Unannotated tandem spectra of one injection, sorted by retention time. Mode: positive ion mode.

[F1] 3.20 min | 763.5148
m/z | intensità
---: | ---:
308.2307 | 1
309.2108 | 21
327.2212 | 2
383.2480 | 12
401.2576 | 12
419.2242 | 11
475.2932 | 3
579.4615 | 1
580.4037 | 2
635.4941 | 14
653.5029 | 23
704.3988 | 1
727.5391 | 28
761.0898 | 1
763.5153 | 100

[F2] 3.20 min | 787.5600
m/z | intensità
---: | ---:
309.2107 | 28
327.2199 | 3
383.2462 | 9
401.2586 | 6
443.2682 | 100
635.4907 | 9
653.5056 | 13
727.5405 | 39
787.5617 | 87

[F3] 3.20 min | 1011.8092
m/z | intensità
---: | ---:
309.2103 | 6
383.2486 | 2
635.4936 | 2
653.5051 | 3
667.5199 | 100
727.5366 | 13
1011.8127 | 97

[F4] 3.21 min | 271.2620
m/z | intensità
---: | ---:
57.0715 | 3
81.0702 | 8
83.0891 | 3
102.1010 | 3
121.1046 | 3
229.1968 | 18
271.2661 | 100

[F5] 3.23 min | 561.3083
m/z | intensità
---: | ---:
217.0179 | 100
367.2856 | 9
501.2823 | 12
517.3685 | 2
519.2889 | 2
561.3074 | 18

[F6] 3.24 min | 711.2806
m/z | intensità
---: | ---:
232.9833 | 6
324.9105 | 14
366.9532 | 3
367.2912 | 2
427.0115 | 100
445.0182 | 5
445.0464 | 3
711.2828 | 84

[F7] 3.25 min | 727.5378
m/z | intensità
---: | ---:
309.2090 | 11
323.2232 | 4
383.2444 | 5
441.9888 | 3
443.2725 | 5
607.4859 | 2
667.3831 | 2
667.5157 | 100
668.3933 | 3
685.5293 | 5
689.5065 | 4
691.5500 | 2

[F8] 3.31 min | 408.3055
m/z | intensità
---: | ---:
81.0213 | 17
116.9709 | 9
136.0711 | 5
149.0257 | 6
178.1184 | 13
195.0354 | 34
206.1488 | 7
214.1600 | 12
220.1644 | 7
221.1745 | 52
250.1788 | 100
266.1724 | 20
294.1727 | 17
307.2489 | 13
325.1847 | 8
334.3091 | 6
348.2600 | 13
362.3035 | 25

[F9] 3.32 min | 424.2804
m/z | intensità
---: | ---:
116.9731 | 8
149.0228 | 2
195.0354 | 7
237.1422 | 3
323.2261 | 100
323.2582 | 2
341.2359 | 7
364.0749 | 4
364.2464 | 4
383.2624 | 15
424.2781 | 17

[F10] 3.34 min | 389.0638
m/z | intensità
---: | ---:
116.9685 | 35
134.9789 | 5
152.9893 | 3
195.0360 | 100
371.0533 | 19
389.0656 | 4

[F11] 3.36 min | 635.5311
m/z | intensità
---: | ---:
59.0671 | 25
116.9697 | 6
185.0909 | 5
195.0345 | 9
223.0493 | 3
355.2115 | 66
355.2267 | 24
373.2236 | 3
383.2905 | 3
383.3043 | 7
441.2420 | 7
441.3220 | 15
447.3596 | 11
509.3006 | 32
575.3865 | 17
591.2795 | 17
617.4355 | 9
635.5357 | 100

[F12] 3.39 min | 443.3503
m/z | intensità
---: | ---:
116.9655 | 11
139.0780 | 6
195.0391 | 27
287.2743 | 28
323.2189 | 15
425.3508 | 41
443.3492 | 100

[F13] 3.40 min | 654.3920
m/z | intensità
---: | ---:
353.1873 | 6
525.2144 | 2
581.2778 | 12
637.3401 | 100

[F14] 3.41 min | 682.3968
m/z | intensità
---: | ---:
59.0642 | 7
353.1859 | 5
353.1982 | 3
581.2781 | 20
608.2573 | 4
622.0417 | 6
637.2954 | 2
637.3417 | 81
682.3973 | 100

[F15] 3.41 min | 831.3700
m/z | intensità
---: | ---:
116.9683 | 2
195.0362 | 26
353.1915 | 1
581.2811 | 2
617.9986 | 1
619.0068 | 4
637.3388 | 20
813.0217 | 1
813.0596 | 2
831.3667 | 100

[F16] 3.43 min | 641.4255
m/z | intensità
---: | ---:
203.1477 | 2
217.0171 | 3
219.1746 | 100
623.4347 | 6
641.4202 | 53

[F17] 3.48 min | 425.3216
m/z | intensità
---: | ---:
134.9801 | 2
142.0860 | 2
149.0308 | 2
155.0091 | 1
195.0345 | 4
259.0178 | 2
277.0271 | 1
324.2319 | 4
347.0167 | 5
365.1977 | 1
390.3187 | 4
407.2559 | 4
407.2929 | 4
425.3225 | 100

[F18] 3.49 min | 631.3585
m/z | intensità
---: | ---:
163.1066 | 5
195.0353 | 16
219.1749 | 100
358.0744 | 4
373.0965 | 5
437.1163 | 17
569.0287 | 11
571.1371 | 6
571.2146 | 6
631.3608 | 69

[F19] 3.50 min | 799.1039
m/z | intensità
---: | ---:
217.0177 | 56
411.0446 | 100
484.9446 | 5
587.0498 | 66
605.0720 | 36
780.9546 | 3
781.0793 | 30
799.1013 | 8

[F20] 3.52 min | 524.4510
m/z | intensità
---: | ---:
89.0594 | 10
104.1099 | 10
133.0922 | 18
149.0213 | 7
184.0718 | 55
196.0372 | 5
221.1407 | 7
262.2628 | 6
283.1747 | 4
439.2065 | 4
470.4007 | 12
471.4497 | 47
480.3979 | 8
489.4370 | 8
506.3656 | 45
506.4187 | 12
507.4306 | 88
524.4539 | 100

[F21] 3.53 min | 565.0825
m/z | intensità
---: | ---:
116.9680 | 4
195.0357 | 27
268.9490 | 4
310.9956 | 4
329.0070 | 15
353.0460 | 3
371.0539 | 100
565.0831 | 7

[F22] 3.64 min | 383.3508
m/z | intensità
---: | ---:
57.0728 | 4
67.0564 | 7
71.1002 | 2
81.0714 | 4
81.0808 | 3
109.1022 | 100
127.1130 | 15
135.1219 | 4
239.2359 | 10
365.3383 | 22

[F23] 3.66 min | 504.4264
m/z | intensità
---: | ---:
116.9655 | 8
165.0921 | 5
195.0360 | 14
428.3700 | 100
428.4044 | 9
446.3775 | 32
487.2620 | 12
487.3539 | 9
504.4217 | 41

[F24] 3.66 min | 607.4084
m/z | intensità
---: | ---:
165.0907 | 82
195.0328 | 4
205.1238 | 6
217.0166 | 23
301.1383 | 2
382.0805 | 4
413.0427 | 6
413.2617 | 24
429.3729 | 28
607.4138 | 100

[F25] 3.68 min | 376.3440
m/z | intensità
---: | ---:
57.0725 | 4
71.0873 | 6
85.1013 | 3
95.0845 | 4
109.1007 | 2
123.1164 | 3
151.1473 | 2
249.2595 | 10
267.2682 | 26
285.2749 | 5
285.2948 | 3
315.9895 | 2
341.3051 | 100
359.3154 | 55
376.3404 | 13

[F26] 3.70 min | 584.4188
m/z | intensità
---: | ---:
116.9684 | 3
143.0831 | 4
157.1016 | 2
195.0350 | 100
196.0378 | 28
268.9505 | 3
329.0126 | 6
371.0532 | 27
372.0603 | 56
389.0618 | 6
390.0661 | 35
524.2288 | 4
525.3264 | 14
543.3692 | 14
566.0834 | 14
584.4204 | 37

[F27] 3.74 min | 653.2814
m/z | intensità
---: | ---:
196.0391 | 1
227.0443 | 2
329.0894 | 5
329.1018 | 1
352.9927 | 1
467.1328 | 1
541.1531 | 14
541.2258 | 2
549.1437 | 2
593.3898 | 4
597.2177 | 31
597.2513 | 3
653.2784 | 100

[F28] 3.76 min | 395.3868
m/z | intensità
---: | ---:
57.0756 | 5
69.0706 | 6
71.0847 | 5
98.9411 | 17
123.1162 | 4
140.9877 | 5
146.8725 | 4
149.1317 | 7
151.1461 | 10
195.0337 | 13
201.0434 | 100
232.9818 | 12
233.9855 | 8
293.0063 | 13
354.2213 | 5
359.3690 | 4
377.3857 | 13
395.3872 | 81

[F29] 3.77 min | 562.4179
m/z | intensità
---: | ---:
181.0249 | 2
562.4184 | 100

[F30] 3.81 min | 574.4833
m/z | intensità
---: | ---:
116.9663 | 5
121.0990 | 6
145.1040 | 5
149.1297 | 4
187.1488 | 5
195.0339 | 23
196.0391 | 3
277.2054 | 6
277.2211 | 8
279.2271 | 8
365.2636 | 9
487.3703 | 13
521.4192 | 18
533.3037 | 11
539.4406 | 8
557.4266 | 6
557.4531 | 100
574.4748 | 97

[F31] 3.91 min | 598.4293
m/z | intensità
---: | ---:
147.1155 | 2
196.0410 | 2
404.1803 | 5
405.3737 | 100
429.3647 | 8
429.3849 | 5
447.3968 | 4
470.3782 | 3
509.3671 | 4
527.3756 | 4
527.4096 | 2
538.2940 | 2
538.4307 | 3
545.3859 | 18
545.4112 | 2
581.4139 | 6
598.4298 | 52

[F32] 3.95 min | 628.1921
m/z | intensità
---: | ---:
73.0487 | 6
207.0356 | 12
223.0642 | 24
241.0676 | 9
265.0503 | 4
266.9985 | 19
281.0502 | 16
297.0844 | 9
299.0611 | 5
341.0159 | 25
355.0711 | 100
371.0993 | 100
429.0865 | 15
445.1233 | 23
445.1642 | 5
593.1528 | 5
611.1652 | 5
628.1893 | 56

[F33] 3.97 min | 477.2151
m/z | intensità
---: | ---:
116.9700 | 8
183.0391 | 38
229.0003 | 100
379.1272 | 27
416.9586 | 14
417.1689 | 14
435.1663 | 65
435.1966 | 15
477.2098 | 99

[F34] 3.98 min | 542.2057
m/z | intensità
---: | ---:
117.0093 | 4
135.0139 | 1
135.0221 | 4
147.1161 | 2
238.0288 | 16
266.0616 | 6
294.0811 | 6
294.0900 | 10
294.1121 | 7
322.1200 | 8
340.1258 | 1
350.1492 | 4
354.0522 | 11
378.1832 | 14
440.1041 | 7
486.1526 | 11
540.4941 | 2
542.2049 | 100

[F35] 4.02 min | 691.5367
m/z | intensità
---: | ---:
184.0758 | 38
437.3105 | 8
691.5375 | 100

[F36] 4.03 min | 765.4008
m/z | intensità
---: | ---:
294.0844 | 7
322.1272 | 4
486.1505 | 3
542.1884 | 3
542.2122 | 15
707.3295 | 5
748.3753 | 100
765.4015 | 29

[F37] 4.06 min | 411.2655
m/z | intensità
---: | ---:
175.0159 | 8
217.0174 | 100
231.0768 | 2
355.2046 | 8
411.2637 | 12

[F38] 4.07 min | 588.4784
m/z | intensità
---: | ---:
59.0658 | 4
59.0739 | 6
116.9697 | 16
181.0285 | 6
195.0369 | 94
196.0376 | 21
197.0373 | 7
197.0437 | 9
200.0432 | 18
371.2375 | 6
391.2873 | 6
394.0854 | 12
403.0222 | 9
529.3478 | 3
553.3146 | 10
570.4202 | 10
586.6172 | 4
588.4857 | 100

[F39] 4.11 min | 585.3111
m/z | intensità
---: | ---:
116.9679 | 11
116.9759 | 2
195.0349 | 100
348.9613 | 2
373.0616 | 5
524.9966 | 6
585.3032 | 10

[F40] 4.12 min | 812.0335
m/z | intensità
---: | ---:
441.9904 | 10
515.9068 | 13
533.9029 | 2
618.0056 | 100
812.0362 | 21

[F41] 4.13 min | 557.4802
m/z | intensità
---: | ---:
437.4352 | 100
539.3226 | 12
539.4570 | 35

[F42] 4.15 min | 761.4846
m/z | intensità
---: | ---:
179.1047 | 2
195.0409 | 3
203.1437 | 2
219.1741 | 97
688.3823 | 3
688.4100 | 2
744.4400 | 3
744.4735 | 9
761.4846 | 100

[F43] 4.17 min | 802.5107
m/z | intensità
---: | ---:
59.0650 | 3
184.0693 | 9
715.4723 | 3
717.4130 | 6
742.3835 | 5
784.5755 | 2
802.5164 | 100

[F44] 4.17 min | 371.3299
m/z | intensità
---: | ---:
88.9400 | 3
101.0601 | 3
111.0462 | 6
116.9685 | 59
118.9839 | 3
129.0539 | 18
134.9778 | 3
147.0637 | 5
184.8590 | 5
195.0353 | 100
241.1785 | 7
259.1904 | 5
268.9509 | 13
293.0009 | 4
294.9966 | 4
310.9976 | 13
329.0068 | 29
353.0426 | 4

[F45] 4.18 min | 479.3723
m/z | intensità
---: | ---:
89.0589 | 7
153.0559 | 17
165.0868 | 7
165.0994 | 2
179.1032 | 2
229.1724 | 8
279.1944 | 12
293.2166 | 12
419.3513 | 26
461.3625 | 17
479.3657 | 100

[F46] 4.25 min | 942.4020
m/z | intensità
---: | ---:
116.9670 | 8
195.0353 | 77
542.2013 | 10
748.3744 | 60
939.4214 | 14
942.4133 | 100

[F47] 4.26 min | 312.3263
m/z | intensità
---: | ---:
57.0743 | 2
58.0688 | 2
59.0771 | 2
118.0873 | 79
148.8909 | 2
172.2091 | 4
195.0331 | 7
211.1071 | 5
224.1015 | 2
294.0028 | 5
295.2430 | 7
312.3265 | 100

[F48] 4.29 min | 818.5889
m/z | intensità
---: | ---:
104.1090 | 1
124.9985 | 1
184.0729 | 19
185.0782 | 2
195.0463 | 1
219.1780 | 1
220.1839 | 1
389.0647 | 1
624.3884 | 1
624.4536 | 1
635.4533 | 4
758.3663 | 1
759.4468 | 7
783.5222 | 3
800.5809 | 24
805.1891 | 1
815.9720 | 1
818.5868 | 100

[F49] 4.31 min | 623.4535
m/z | intensità
---: | ---:
59.0640 | 17
195.0343 | 2
232.9795 | 1
233.0069 | 1
343.2160 | 1
371.0602 | 11
429.2352 | 2
565.4291 | 3
606.3286 | 9
623.4569 | 100

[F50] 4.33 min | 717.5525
m/z | intensità
---: | ---:
124.9991 | 2
184.0732 | 43
445.3201 | 1
463.3249 | 6
463.3450 | 2
574.4052 | 2
619.3877 | 2
619.4103 | 7
657.2308 | 3
657.4308 | 2
659.3592 | 2
699.4335 | 2
699.5391 | 6
699.5873 | 2
700.5158 | 2
700.5755 | 2
715.2803 | 2
717.5524 | 100

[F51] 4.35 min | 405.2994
m/z | intensità
---: | ---:
71.0880 | 9
109.1037 | 5
113.1400 | 15
116.9683 | 23
127.1476 | 2
134.9765 | 4
149.0225 | 34
195.0360 | 100
196.9150 | 3
232.9862 | 7
241.0192 | 5
257.0327 | 3
275.1633 | 7
323.2221 | 16
326.9786 | 8
344.9124 | 8
405.3002 | 29

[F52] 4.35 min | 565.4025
m/z | intensità
---: | ---:
116.9689 | 5
195.0360 | 26
268.9503 | 3
310.9956 | 5
329.0063 | 13
353.0419 | 3
371.0539 | 100
565.4039 | 17

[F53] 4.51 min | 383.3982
m/z | intensità
---: | ---:
81.0719 | 13
256.9659 | 6
383.4003 | 100

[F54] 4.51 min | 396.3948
m/z | intensità
---: | ---:
57.0816 | 7
59.0658 | 100
140.9868 | 11
149.0242 | 62
149.0427 | 9
201.0438 | 13
249.0765 | 15
261.1521 | 9
379.2160 | 45
396.3923 | 32

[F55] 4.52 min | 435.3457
m/z | intensità
---: | ---:
84.0828 | 11
116.9808 | 7
153.0536 | 11
155.9536 | 4
165.0885 | 6
179.1138 | 16
195.0369 | 30
281.1685 | 36
314.9911 | 16
323.2282 | 6
376.3003 | 18
417.3790 | 13
418.1581 | 66
435.3477 | 100

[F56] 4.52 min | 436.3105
m/z | intensità
---: | ---:
372.2565 | 12
376.2875 | 66
436.3132 | 100

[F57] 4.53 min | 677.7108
m/z | intensità
---: | ---:
145.1007 | 9
185.0802 | 3
186.0708 | 7
304.3105 | 13
322.3212 | 18
338.3427 | 66
339.3460 | 100
340.3500 | 73
340.3820 | 18
579.5280 | 24

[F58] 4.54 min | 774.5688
m/z | intensità
---: | ---:
124.9987 | 2
184.0735 | 32
475.2634 | 2
714.4035 | 3
756.5510 | 100
772.0988 | 2

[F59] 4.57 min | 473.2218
m/z | intensità
---: | ---:
117.0107 | 2
147.0208 | 16
147.1173 | 5
159.0206 | 2
165.0311 | 6
210.9917 | 4
229.0024 | 6
305.0333 | 6
361.0962 | 13
417.1589 | 100
473.2213 | 40

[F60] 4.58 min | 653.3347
m/z | intensità
---: | ---:
83.0485 | 1
129.0113 | 4
147.0215 | 11
147.1164 | 11
180.9781 | 1
210.9964 | 3
229.0038 | 5
245.0892 | 2
537.1202 | 9
593.1265 | 7
597.1319 | 18
653.3330 | 100

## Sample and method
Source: Homo sapiens
This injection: material: plasma; method: QTOF positive mode
Project: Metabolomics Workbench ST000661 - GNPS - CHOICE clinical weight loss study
